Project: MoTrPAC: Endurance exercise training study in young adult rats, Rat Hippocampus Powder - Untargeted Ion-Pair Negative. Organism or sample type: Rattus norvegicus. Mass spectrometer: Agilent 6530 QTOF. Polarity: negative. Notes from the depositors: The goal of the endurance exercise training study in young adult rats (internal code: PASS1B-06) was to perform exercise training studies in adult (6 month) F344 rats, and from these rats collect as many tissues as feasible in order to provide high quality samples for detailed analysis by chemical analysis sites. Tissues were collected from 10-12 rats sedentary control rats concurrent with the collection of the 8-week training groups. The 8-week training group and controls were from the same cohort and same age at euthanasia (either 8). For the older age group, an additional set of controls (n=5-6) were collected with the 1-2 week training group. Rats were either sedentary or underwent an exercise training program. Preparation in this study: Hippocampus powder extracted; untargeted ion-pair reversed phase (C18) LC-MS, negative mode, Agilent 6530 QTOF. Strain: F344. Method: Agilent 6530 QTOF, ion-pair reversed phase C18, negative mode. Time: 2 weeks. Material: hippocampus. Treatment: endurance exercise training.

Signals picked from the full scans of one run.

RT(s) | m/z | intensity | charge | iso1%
256 | 436.052 | 2.7e3 | 1 | 25
256 | 133.924 | 1.1e3 | - | -
257 | 125.965 | 3.5e3 | - | -
257 | 320.988 | 1.6e3 | - | -
257 | 303.014 | 1.1e3 | - | -
257 | 126.966 | 1.0e3 | - | -
259 | 100.934 | 3.3e3 | - | -
259 | 473.001 | 1.1e3 | - | -
259 | 643.982 | 8.8e2 | - | -
259 | 229.962 | 8.5e2 | - | -
260 | 322.982 | 9.5e2 | - | -
260 | 1053.034 | 8.8e2 | - | -
261 | 622.003 | 1.5e3 | 1 | 37
264 | 442.069 | 9.6e2 | - | -
267 | 498.173 | 2.0e3 | - | -
267 | 365.136 | 1.3e3 | 1 | 31
279 | 216.855 | 1.2e3 | - | -
280 | 199.851 | 1.6e3 | - | -
280 | 442.084 | 1.3e3 | - | -
280 | 337.027 | 1.2e3 | - | -
280 | 445.093 | 1.1e3 | - | -
280 | 246.076 | 1.0e3 | - | -
280 | 527.096 | 9.0e2 | - | -
281 | 102.976 | 2.4e3 | - | -
281 | 117.929 | 1.3e3 | - | -
281 | 427.119 | 1.1e3 | - | -
281 | 351.134 | 8.6e2 | - | -
282 | 504.039 | 1.1e3 | - | -
282 | 509.121 | 9.1e2 | - | -
282 | 501.027 | 8.6e2 | - | -
283 | 118.926 | 1.6e3 | - | -
283 | 634.979 | 9.1e2 | - | -
285 | 159.940 | 1.7e3 | - | -
285 | 1038.933 | 1.0e3 | - | -
285 | 552.975 | 9.7e2 | - | -
287 | 141.017 | 1.5e3 | - | -
291 | 652.178 | 1.1e3 | 1 | 38
292 | 660.052 | 1.3e3 | - | -
293 | 627.016 | 1.3e3 | - | -
293 | 601.038 | 1.1e3 | - | -
293 | 570.106 | 1.0e3 | - | -
294 | 975.207 | 3.0e3 | - | -
294 | 645.088 | 1.7e3 | - | -
294 | 997.190 | 1.4e3 | 1 | 38
296 | 548.124 | 3.1e3 | 1 | 33
296 | 603.042 | 1.7e3 | - | -
297 | 976.209 | 1.3e3 | - | -
297 | 742.054 | 9.2e2 | - | -
297 | 392.965 | 9.2e2 | - | -
297 | 657.947 | 8.9e2 | - | -
298 | 569.104 | 3.0e3 | - | -
300 | 529.926 | 1.3e3 | - | -
302 | 1079.941 | 1.7e3 | - | -
302 | 59.015 | 1.1e3 | - | -
304 | 429.950 | 1.0e3 | - | -
307 | 130.944 | 2.1e3 | - | -
307 | 217.003 | 1.6e3 | - | -
308 | 234.976 | 1.0e3 | - | -
308 | 425.080 | 1.0e3 | - | -
312 | 117.929 | 9.2e2 | - | -
313 | 446.055 | 2.1e3 | - | -
313 | 557.986 | 1.2e3 | - | -
313 | 933.160 | 1.1e3 | - | -
314 | 742.144 | 1.2e3 | - | -
314 | 593.949 | 8.8e2 | - | -
315 | 891.113 | 3.5e3 | 1 | 39
315 | 544.979 | 2.2e3 | 1 | 40
315 | 1051.947 | 1.4e3 | 1 | 42
315 | 199.850 | 9.1e2 | - | -
316 | 467.035 | 2.3e3 | - | -
316 | 558.993 | 1.5e3 | - | -
316 | 913.094 | 1.4e3 | 1 | 45
316 | 216.854 | 1.3e3 | - | -
316 | 134.895 | 1.3e3 | - | -
316 | 543.022 | 1.3e3 | - | -
316 | 549.039 | 8.5e2 | - | -
317 | 447.921 | 9.7e2 | - | -
317 | 560.993 | 9.0e2 | - | -
317 | 365.919 | 8.6e2 | - | -
320 | 511.953 | 9.0e2 | - | -
321 | 201.958 | 1.3e3 | - | -
322 | 779.120 | 1.2e3 | - | -
323 | 333.059 | 2.1e3 | - | -
325 | 135.031 | 1.6e3 | - | -
325 | 483.031 | 1.1e3 | - | -
327 | 241.012 | 1.3e3 | - | -
331 | 521.949 | 1.2e3 | - | -
331 | 515.055 | 9.8e2 | - | -
332 | 517.977 | 2.7e3 | - | -
332 | 599.994 | 2.1e3 | 1 | 61
332 | 595.936 | 1.6e3 | - | -
332 | 449.974 | 1.3e3 | - | -
332 | 695.964 | 1.2e3 | - | -
333 | 569.066 | 3.2e3 | - | -
333 | 843.109 | 2.7e3 | - | -
333 | 499.967 | 2.7e3 | - | -
333 | 469.038 | 2.1e3 | - | -
333 | 447.960 | 1.3e3 | - | -
333 | 875.044 | 1.3e3 | - | -
333 | 795.993 | 8.7e2 | - | -
